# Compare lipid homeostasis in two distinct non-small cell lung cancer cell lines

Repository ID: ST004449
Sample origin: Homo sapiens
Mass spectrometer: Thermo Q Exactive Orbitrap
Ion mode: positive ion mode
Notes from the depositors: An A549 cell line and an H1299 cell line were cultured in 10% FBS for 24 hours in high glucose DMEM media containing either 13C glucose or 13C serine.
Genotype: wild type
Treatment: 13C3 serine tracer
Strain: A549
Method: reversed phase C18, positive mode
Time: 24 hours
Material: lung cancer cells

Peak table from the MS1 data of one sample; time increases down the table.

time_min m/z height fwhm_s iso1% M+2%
14.07 693.543 4.4e5 21 42 -
14.07 826.699 2.1e5 11 - -
14.07 876.650 1.9e5 10 - -
14.08 615.580 1.9e6 7 38 12
14.08 776.652 8.4e5 9 53 -
14.08 689.586 5.6e5 14 47 -
14.08 692.655 4.4e5 8 58 -
14.08 365.302 4.4e5 270 - -
14.08 1442.404 2.6e5 5 - -
14.10 965.861 4.6e5 12 68 -
14.10 688.587 4.4e5 8 - -
14.10 947.780 4.1e5 15 69 53
14.10 1443.403 3.9e5 5 89 83
14.10 732.647 3.3e5 8 55 -
14.10 385.180 2.2e5 35 - -
14.11 634.640 1.6e6 6 44 10
14.11 918.694 1.1e6 10 - -
14.11 633.637 7.2e5 6 - -
14.11 650.644 5.0e5 6 66 -
14.11 642.481 3.3e5 62 - -
14.11 798.636 3.0e5 10 - -
14.11 952.735 2.9e5 17 - -
14.11 1268.129 2.4e5 14 - -
14.11 940.677 2.4e5 17 75 -
14.11 944.769 1.9e5 16 85 -
14.13 800.652 1.4e6 8 48 -
14.13 760.618 1.2e6 15 51 -
14.13 632.633 9.9e5 7 - -
14.13 652.650 9.2e5 7 44 -
14.13 1002.751 3.8e5 19 - -
14.13 894.642 3.7e5 6 - -
14.13 809.664 3.6e5 30 - -
14.13 851.655 2.6e5 4 - -
14.13 871.750 2.4e5 10 73 -
14.13 920.769 2.3e5 17 - -
14.13 864.690 2.1e5 4 - -
14.14 803.701 1.7e6 6 69 86
14.14 631.527 7.4e5 7 48 -
14.14 825.692 6.3e5 16 - -
14.14 386.238 4.5e5 281 - -
